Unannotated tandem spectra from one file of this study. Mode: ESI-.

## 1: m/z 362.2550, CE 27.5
61.988 100

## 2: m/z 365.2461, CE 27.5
61.988 100
92.123 29
279.236 28
304.938 26
365.242 22

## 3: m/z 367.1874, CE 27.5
61.988 100

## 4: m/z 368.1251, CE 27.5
61.988 100

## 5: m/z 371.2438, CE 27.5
59.014 100
61.988 21

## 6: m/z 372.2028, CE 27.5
61.988 100
59.014 7

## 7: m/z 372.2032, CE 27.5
61.988 100

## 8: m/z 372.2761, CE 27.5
116.928 100
368.957 97
175.856 86
124.947 80

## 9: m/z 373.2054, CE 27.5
277.217 100
278.221 2

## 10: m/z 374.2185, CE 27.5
61.988 100

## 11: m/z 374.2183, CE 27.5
61.988 100

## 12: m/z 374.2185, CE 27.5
61.988 100

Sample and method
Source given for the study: Zea mays
Instrument: Q Exactive
Dataset: Reference metabolome of Zea mays, several tissues, redundant spectra removed
